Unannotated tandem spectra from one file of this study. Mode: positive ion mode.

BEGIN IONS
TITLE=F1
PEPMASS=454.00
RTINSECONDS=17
436.092 68
341.073 100
326.069 5
323.068 14
308.057 4
244.010 42
225.980 14
214.951 10
210.958 25
182.966 9
END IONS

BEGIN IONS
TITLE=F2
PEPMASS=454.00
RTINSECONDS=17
436.090 68
341.071 100
326.067 5
323.069 14
308.052 4
244.010 42
225.979 14
214.950 10
210.957 25
182.965 9
END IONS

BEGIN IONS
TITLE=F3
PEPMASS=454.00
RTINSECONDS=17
436.089 68
341.073 100
326.069 5
323.069 14
308.052 4
244.010 42
225.979 14
214.948 10
210.956 25
182.966 9
END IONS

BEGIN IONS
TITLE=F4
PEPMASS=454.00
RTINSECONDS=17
436.090 69
341.074 100
326.070 5
323.070 14
308.053 4
244.010 42
225.980 14
214.954 10
210.958 25
182.967 9
END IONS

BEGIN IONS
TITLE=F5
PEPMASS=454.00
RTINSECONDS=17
436.087 68
341.072 100
326.068 5
323.068 14
308.049 3
244.006 42
225.979 14
214.952 10
210.957 25
182.966 9
END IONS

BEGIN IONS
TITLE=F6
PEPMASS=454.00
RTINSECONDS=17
436.090 69
341.076 100
326.072 5
323.068 14
308.052 3
244.007 42
225.981 14
214.951 10
210.957 25
182.967 9
END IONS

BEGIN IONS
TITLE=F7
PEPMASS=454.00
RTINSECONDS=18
436.087 69
341.075 100
326.068 5
323.067 13
308.054 4
244.005 42
225.979 14
214.952 10
210.956 25
182.964 9
END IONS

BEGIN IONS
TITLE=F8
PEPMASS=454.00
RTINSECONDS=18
436.089 68
341.075 100
326.069 5
323.070 13
308.055 4
244.006 41
225.982 14
214.951 10
210.957 25
182.964 9
END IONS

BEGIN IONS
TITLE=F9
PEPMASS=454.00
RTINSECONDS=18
436.094 68
341.079 100
326.075 5
323.075 14
308.059 4
244.012 42
225.987 14
214.956 10
210.959 25
182.966 9
END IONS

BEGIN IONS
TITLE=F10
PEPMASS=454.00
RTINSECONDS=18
436.097 68
341.083 100
326.078 5
323.079 14
308.062 3
244.015 41
225.988 14
214.959 10
210.962 25
182.974 9
END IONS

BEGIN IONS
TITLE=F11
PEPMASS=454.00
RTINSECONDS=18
436.097 68
341.083 100
326.077 5
323.077 14
308.063 4
244.012 42
225.988 14
214.957 10
210.962 25
182.973 9
END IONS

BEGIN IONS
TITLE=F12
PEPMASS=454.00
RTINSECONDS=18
436.101 68
341.086 100
326.082 5
323.079 14
308.065 3
244.016 42
225.991 14
214.961 10
210.966 25
182.978 9
END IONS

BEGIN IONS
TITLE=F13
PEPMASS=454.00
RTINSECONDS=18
436.099 68
341.085 100
326.079 5
323.078 14
308.064 3
244.015 42
225.989 14
214.960 10
210.967 25
182.975 9
END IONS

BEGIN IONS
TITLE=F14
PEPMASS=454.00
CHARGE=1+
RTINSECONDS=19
436.102 68
341.087 100
326.080 5
323.081 14
308.069 4
244.017 41
225.992 14
214.963 10
210.970 25
182.977 9
END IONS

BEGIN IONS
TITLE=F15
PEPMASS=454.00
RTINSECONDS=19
436.101 68
341.087 100
326.079 5
323.080 14
308.071 4
244.018 41
225.991 14
214.963 10
210.971 25
182.980 9
END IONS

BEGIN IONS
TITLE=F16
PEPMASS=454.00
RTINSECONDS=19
436.100 68
341.085 100
326.079 5
323.080 14
308.071 4
244.018 42
225.991 14
214.964 10
210.969 25
182.978 9
END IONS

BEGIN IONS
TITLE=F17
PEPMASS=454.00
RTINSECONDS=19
436.100 67
341.085 100
326.079 5
323.079 14
308.069 4
244.011 41
225.991 14
214.965 10
210.967 24
182.977 9
END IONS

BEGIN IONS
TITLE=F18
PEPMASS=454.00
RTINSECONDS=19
436.098 67
341.083 100
326.078 5
323.076 14
308.068 4
244.010 41
225.992 14
214.965 10
210.967 25
182.970 9
END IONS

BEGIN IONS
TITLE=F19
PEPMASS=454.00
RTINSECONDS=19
436.097 68
341.083 100
326.078 5
323.076 14
308.066 4
244.010 41
225.991 14
214.965 10
210.967 25
182.971 9
END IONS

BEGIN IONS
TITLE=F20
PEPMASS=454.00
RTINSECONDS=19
436.098 68
341.084 100
326.080 5
323.078 14
308.068 4
244.010 41
225.991 14
214.966 10
210.967 25
182.974 9
END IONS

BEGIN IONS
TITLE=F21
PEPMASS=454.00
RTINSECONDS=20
436.100 69
341.085 100
326.081 5
323.080 14
308.069 4
244.010 40
225.992 14
214.968 10
210.968 25
182.974 9
END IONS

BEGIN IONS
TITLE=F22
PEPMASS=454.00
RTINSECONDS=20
436.098 69
341.084 100
326.082 5
323.080 14
308.065 4
244.008 41
225.990 14
214.967 10
210.967 25
182.974 9
END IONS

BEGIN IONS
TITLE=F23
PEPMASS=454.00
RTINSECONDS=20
436.097 69
341.082 100
326.082 5
323.077 14
308.063 4
244.008 41
225.988 14
214.965 10
210.964 25
182.972 9
END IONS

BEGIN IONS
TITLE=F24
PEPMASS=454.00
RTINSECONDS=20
436.095 68
341.080 100
326.080 5
323.076 13
308.062 4
244.006 40
225.987 14
214.964 10
210.964 25
182.968 9
END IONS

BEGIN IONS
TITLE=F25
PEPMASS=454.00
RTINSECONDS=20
436.093 68
341.078 100
326.076 5
323.072 14
308.060 4
244.004 40
225.984 14
214.961 10
210.963 25
182.966 9
END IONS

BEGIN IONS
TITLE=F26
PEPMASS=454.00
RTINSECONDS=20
436.091 68
341.078 100
326.074 5
323.071 14
308.059 4
244.005 40
225.984 14
214.961 10
210.963 25
182.965 9
END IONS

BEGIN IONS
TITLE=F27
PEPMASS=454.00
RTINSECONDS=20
436.093 68
341.080 100
326.074 5
323.074 14
308.062 4
244.005 40
225.985 14
214.963 10
210.964 25
182.966 9
END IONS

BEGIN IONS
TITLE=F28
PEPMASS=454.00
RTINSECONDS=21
436.095 68
341.081 100
326.073 5
323.074 14
308.063 4
244.004 40
225.986 14
214.962 10
210.965 25
182.966 9
END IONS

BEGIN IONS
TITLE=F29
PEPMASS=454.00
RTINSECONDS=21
436.092 68
341.081 100
326.072 5
323.074 14
308.061 4
244.004 40
225.985 14
214.961 10
210.965 25
182.963 9
END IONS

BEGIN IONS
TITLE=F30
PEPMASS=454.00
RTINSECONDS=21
436.091 68
341.079 100
326.074 5
323.072 14
308.058 4
244.003 40
225.984 14
214.957 10
210.963 25
182.965 9
END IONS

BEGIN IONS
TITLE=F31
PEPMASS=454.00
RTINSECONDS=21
436.090 67
341.078 100
326.073 5
323.068 13
308.056 4
244.003 40
225.980 14
214.956 10
210.962 24
182.964 9
END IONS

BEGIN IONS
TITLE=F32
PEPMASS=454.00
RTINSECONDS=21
436.092 68
341.078 100
326.074 5
323.069 13
308.058 4
244.004 41
225.982 14
214.957 10
210.964 25
182.964 9
END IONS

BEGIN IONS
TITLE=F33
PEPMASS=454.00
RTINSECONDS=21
436.091 68
341.077 100
326.072 5
323.069 13
308.060 4
244.005 41
225.981 14
214.957 10
210.964 25
182.962 9
END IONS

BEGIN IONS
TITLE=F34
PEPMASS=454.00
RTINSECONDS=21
436.090 68
341.077 100
326.070 5
323.069 13
308.061 4
244.013 41
225.982 14
214.957 10
210.964 25
182.964 9
END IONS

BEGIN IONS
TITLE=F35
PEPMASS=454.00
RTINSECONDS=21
436.092 68
341.080 100
326.070 5
323.072 13
308.062 4
244.016 41
225.984 14
214.960 10
210.964 25
182.968 9
END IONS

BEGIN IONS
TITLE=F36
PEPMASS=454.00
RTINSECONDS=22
436.090 68
341.077 100
326.067 5
323.070 13
308.057 4
244.005 41
225.979 14
214.960 10
210.960 25
182.968 9
END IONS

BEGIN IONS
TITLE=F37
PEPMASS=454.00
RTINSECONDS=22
436.094 68
341.080 100
326.073 5
323.074 13
308.060 4
244.014 42
225.981 14
214.963 10
210.961 25
182.972 9
END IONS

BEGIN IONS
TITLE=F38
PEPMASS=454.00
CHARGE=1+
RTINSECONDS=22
436.095 68
341.082 100
326.072 5
323.076 13
308.062 4
244.016 42
225.983 14
214.964 10
210.964 25
182.973 9
END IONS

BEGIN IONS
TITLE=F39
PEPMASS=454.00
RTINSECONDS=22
436.104 69
341.084 100
326.071 5
323.074 13
308.061 4
244.010 41
225.983 14
214.966 10
210.963 25
182.972 9
END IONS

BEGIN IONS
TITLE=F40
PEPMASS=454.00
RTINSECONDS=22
436.105 69
341.087 100
326.071 5
323.078 13
308.063 4
244.019 41
225.985 14
214.967 10
210.965 25
182.976 9
END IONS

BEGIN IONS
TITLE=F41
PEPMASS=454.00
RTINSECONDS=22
436.104 69
341.085 100
326.070 5
323.076 13
308.060 4
244.018 41
225.982 14
214.966 10
210.963 25
182.976 9
END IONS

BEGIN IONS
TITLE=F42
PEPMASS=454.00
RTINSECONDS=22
436.098 68
341.085 100
326.070 5
323.076 14
308.064 4
244.017 41
225.983 14
214.966 10
210.962 25
182.977 9
END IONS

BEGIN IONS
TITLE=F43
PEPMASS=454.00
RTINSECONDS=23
436.094 69
341.081 100
326.068 5
323.075 14
308.058 4
244.015 42
225.981 15
214.964 10
210.958 25
182.976 9
END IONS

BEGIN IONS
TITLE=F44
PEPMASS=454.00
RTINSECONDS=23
436.093 69
341.079 100
326.069 5
323.075 14
308.058 4
244.014 42
225.980 14
214.965 10
210.958 25
182.975 9
END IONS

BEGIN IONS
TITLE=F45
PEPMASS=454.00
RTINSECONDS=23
436.095 69
341.081 100
326.069 5
323.074 14
308.056 4
244.017 42
225.980 14
214.965 10
210.960 25
182.975 9
END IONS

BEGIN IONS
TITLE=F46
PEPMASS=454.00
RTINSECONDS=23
436.096 68
341.083 100
326.072 5
323.076 14
308.060 4
244.012 42
225.981 14
214.966 10
210.960 25
182.980 9
END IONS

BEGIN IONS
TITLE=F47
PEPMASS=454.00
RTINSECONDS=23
436.094 68
341.082 100
326.071 5
323.074 14
308.058 4
244.011 42
225.982 14
214.966 10
210.960 25
182.978 9
END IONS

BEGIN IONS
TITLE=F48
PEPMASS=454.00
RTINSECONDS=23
436.095 69
341.083 100
326.072 5
323.073 14
308.057 4
244.011 42
225.983 14
214.964 10
210.962 25
182.975 9
END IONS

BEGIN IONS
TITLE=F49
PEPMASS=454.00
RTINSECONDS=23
436.103 69
341.085 100
326.072 5
323.077 14
308.058 4
244.012 42
225.985 14
214.966 10
210.964 25
182.978 9
END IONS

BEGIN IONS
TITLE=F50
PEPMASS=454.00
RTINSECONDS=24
436.096 69
341.084 100
326.072 5
323.077 14
308.058 4
244.010 42
225.983 14
214.968 10
210.964 25
182.976 9
END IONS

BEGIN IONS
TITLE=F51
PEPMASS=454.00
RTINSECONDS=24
436.091 69
341.083 100
326.069 5
323.076 14
308.058 4
244.011 42
225.981 14
214.967 10
210.965 25
182.976 9
END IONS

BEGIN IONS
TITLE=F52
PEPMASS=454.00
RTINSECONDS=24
436.089 69
341.080 100
326.067 5
323.073 14
308.055 4
244.008 41
225.980 14
214.966 10
210.963 25
182.974 9
END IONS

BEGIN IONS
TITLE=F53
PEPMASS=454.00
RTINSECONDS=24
436.088 69
341.080 100
326.068 5
323.074 14
308.054 4
244.008 41
225.981 14
214.964 10
210.963 25
182.975 9
END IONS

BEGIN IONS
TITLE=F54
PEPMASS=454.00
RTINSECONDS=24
436.089 69
341.081 100
326.068 5
323.073 14
308.055 4
244.006 41
225.978 14
214.963 10
210.961 25
182.972 9
END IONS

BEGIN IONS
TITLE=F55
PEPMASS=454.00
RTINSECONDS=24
436.091 69
341.083 100
326.069 5
323.074 14
308.056 4
244.007 41
225.980 14
214.964 10
210.960 25
182.971 9
END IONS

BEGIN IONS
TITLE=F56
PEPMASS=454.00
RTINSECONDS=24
436.092 68
341.080 100
326.073 5
323.075 14
308.059 4
244.008 41
225.981 14
214.965 10
210.962 25
182.971 9
END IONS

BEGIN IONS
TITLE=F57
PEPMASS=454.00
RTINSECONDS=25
436.093 68
341.083 100
326.072 5
323.078 14
308.059 4
244.009 41
225.984 14
214.966 10
210.964 25
182.972 9
END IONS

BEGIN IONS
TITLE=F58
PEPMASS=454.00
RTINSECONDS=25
436.096 68
341.087 100
326.074 5
323.080 14
308.060 4
244.012 41
225.987 14
214.968 10
210.966 25
182.974 9
END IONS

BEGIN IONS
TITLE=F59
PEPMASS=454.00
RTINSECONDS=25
436.732 3
436.097 68
341.086 100
326.076 5
323.080 13
308.061 4
244.011 41
225.989 14
214.969 10
210.965 25
182.978 9
END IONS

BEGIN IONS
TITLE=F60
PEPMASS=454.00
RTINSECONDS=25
436.733 3
436.098 69
341.085 100
326.074 5
323.081 14
308.063 4
244.012 41
225.990 14
214.968 10
210.966 25
182.977 9
END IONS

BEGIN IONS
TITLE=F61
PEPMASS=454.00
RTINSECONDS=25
436.095 69
341.080 100
326.068 5
323.077 14
308.059 4
244.008 42
225.986 14
214.967 10
210.963 25
182.973 9
END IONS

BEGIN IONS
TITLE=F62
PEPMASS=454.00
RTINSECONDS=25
436.092 69
341.078 100
326.068 5
323.076 14
308.055 4
244.008 42
225.984 14
214.964 10
210.962 25
182.970 9
END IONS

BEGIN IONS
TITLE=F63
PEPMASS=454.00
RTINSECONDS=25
436.095 69
341.080 100
326.069 5
323.083 14
308.053 4
244.008 42
225.984 14
214.961 10
210.962 25
182.970 9
END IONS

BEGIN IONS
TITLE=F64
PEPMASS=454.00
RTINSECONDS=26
436.094 69
341.080 100
326.068 5
323.078 14
308.052 4
244.008 42
225.984 14
214.959 10
210.963 25
182.968 9
END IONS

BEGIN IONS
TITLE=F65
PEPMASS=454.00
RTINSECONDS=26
436.092 68
341.078 100
326.068 5
323.074 14
308.051 4
244.006 42
225.983 15
214.958 10
210.960 25
182.968 9
END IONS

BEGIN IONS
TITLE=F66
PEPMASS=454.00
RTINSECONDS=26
436.089 69
341.076 100
326.067 5
323.072 14
308.045 4
244.006 42
225.983 14
214.959 10
210.960 25
182.965 9
END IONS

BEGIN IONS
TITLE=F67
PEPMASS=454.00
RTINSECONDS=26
436.085 68
341.072 100
326.066 5
323.069 14
308.040 4
244.004 42
225.980 14
214.957 10
210.957 25
182.963 9
END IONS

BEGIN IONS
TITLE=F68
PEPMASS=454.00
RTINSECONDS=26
436.086 68
341.074 100
326.069 5
323.069 14
308.042 4
244.004 42
225.982 14
214.958 10
210.957 25
182.962 9
END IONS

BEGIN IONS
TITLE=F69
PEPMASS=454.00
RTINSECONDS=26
436.087 69
341.076 100
326.081 5
323.070 14
308.045 4
244.007 42
225.984 14
214.961 10
210.959 25
182.966 9
END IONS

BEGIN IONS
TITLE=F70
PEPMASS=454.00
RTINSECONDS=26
436.089 69
341.078 100
326.082 5
323.071 14
308.046 4
244.006 42
225.985 14
214.960 10
210.959 25
182.971 9
END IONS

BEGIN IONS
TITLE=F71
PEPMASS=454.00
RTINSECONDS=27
436.089 69
341.077 100
326.081 5
323.072 14
308.042 4
244.006 42
225.983 14
214.959 10
210.956 25
182.971 9
END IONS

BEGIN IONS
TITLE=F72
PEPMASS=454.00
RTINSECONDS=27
436.089 68
341.076 100
326.080 5
323.070 14
308.043 4
244.005 42
225.983 14
214.957 10
210.955 25
182.966 9
END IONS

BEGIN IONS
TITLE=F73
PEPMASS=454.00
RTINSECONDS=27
436.086 68
341.076 100
326.078 5
323.069 14
308.049 4
244.003 41
225.982 14
214.955 10
210.954 25
182.966 9
END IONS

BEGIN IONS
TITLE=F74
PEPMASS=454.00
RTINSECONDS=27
436.089 68
341.079 100
326.080 5
323.071 14
308.051 4
244.012 42
225.982 14
214.957 10
210.958 25
182.974 9
END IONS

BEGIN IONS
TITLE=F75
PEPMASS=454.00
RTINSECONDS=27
436.086 68
341.075 100
326.078 5
323.067 14
308.049 4
244.003 42
225.980 14
214.956 10
210.956 25
182.972 9
END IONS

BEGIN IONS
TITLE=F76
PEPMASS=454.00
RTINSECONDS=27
436.089 68
341.076 100
326.071 5
323.069 14
308.051 4
244.012 42
225.981 14
214.957 10
210.958 25
182.973 9
END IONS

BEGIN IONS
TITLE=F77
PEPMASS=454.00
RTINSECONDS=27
436.090 69
341.077 100
326.074 5
323.070 14
308.053 4
244.012 42
225.982 14
214.956 10
210.959 25
182.974 9
END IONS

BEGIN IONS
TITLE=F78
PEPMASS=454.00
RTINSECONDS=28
436.094 69
341.081 100
326.083 5
323.074 14
308.056 4
244.016 42
225.985 14
214.958 10
210.963 25
182.978 9
END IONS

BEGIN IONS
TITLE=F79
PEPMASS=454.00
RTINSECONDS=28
436.094 69
341.082 100
326.074 5
323.075 14
308.057 4
244.014 42
225.984 14
214.959 10
210.965 25
182.977 9
END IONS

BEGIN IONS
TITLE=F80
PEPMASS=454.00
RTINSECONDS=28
436.090 69
341.078 100
326.072 5
323.072 14
308.057 4
244.005 41
225.983 14
214.956 10
210.961 26
182.975 9
END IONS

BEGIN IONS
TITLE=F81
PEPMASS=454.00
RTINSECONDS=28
436.088 68
341.076 100
326.078 5
323.067 14
308.055 4
244.001 41
225.983 14
214.953 10
210.958 26
182.973 9
END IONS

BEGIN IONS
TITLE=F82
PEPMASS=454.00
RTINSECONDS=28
436.088 68
341.074 100
326.078 5
323.068 14
308.054 4
243.999 41
225.983 14
214.954 10
210.956 25
182.972 9
END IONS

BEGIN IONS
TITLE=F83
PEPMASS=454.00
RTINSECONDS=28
436.085 68
341.073 100
326.064 5
323.066 14
308.050 4
243.996 41
225.980 14
214.952 10
210.955 25
182.966 9
END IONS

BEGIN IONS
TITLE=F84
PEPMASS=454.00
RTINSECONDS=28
436.089 68
341.075 100
326.066 5
323.070 14
308.052 4
244.000 41
225.983 14
214.957 10
210.958 25
182.970 9
END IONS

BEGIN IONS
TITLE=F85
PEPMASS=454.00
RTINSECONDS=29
436.088 68
341.074 100
326.065 5
323.069 14
308.051 4
243.999 41
225.980 14
214.956 10
210.957 25
182.969 9
END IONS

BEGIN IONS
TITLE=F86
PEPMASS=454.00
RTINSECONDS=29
436.085 68
341.072 100
326.060 5
323.068 14
308.045 4
243.997 41
225.978 14
214.952 10
210.954 25
182.969 9
END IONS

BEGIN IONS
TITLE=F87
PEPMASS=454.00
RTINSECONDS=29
436.087 68
341.073 100
326.062 5
323.068 14
308.049 4
243.999 41
225.980 14
214.951 10
210.956 25
182.968 9
END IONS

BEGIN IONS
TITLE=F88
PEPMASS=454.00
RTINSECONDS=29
436.082 68
341.072 100
326.061 5
323.067 14
308.047 4
243.998 41
225.978 14
214.952 10
210.953 25
182.967 9
END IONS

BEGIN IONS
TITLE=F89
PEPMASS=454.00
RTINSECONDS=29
436.084 68
341.073 100
326.062 5
323.068 13
308.050 4
243.999 41
225.978 14
214.950 10
210.955 25
182.968 9
END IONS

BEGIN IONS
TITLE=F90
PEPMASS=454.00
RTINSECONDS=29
436.082 68
341.072 100
326.062 5
323.066 14
308.048 4
243.996 41
225.976 14
214.948 10
210.953 25
182.965 9
END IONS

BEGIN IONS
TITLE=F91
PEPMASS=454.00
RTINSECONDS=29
436.085 68
341.075 100
326.064 5
323.069 14
308.051 4
243.998 41
225.978 14
214.948 10
210.954 25
182.966 9
END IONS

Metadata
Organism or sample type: Xenorhabdus nematophila
Instrument: LTQ Velos
Run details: method: LTQ Velos LC-MS/MS
Project: desferrioxamine Xenorhabdus
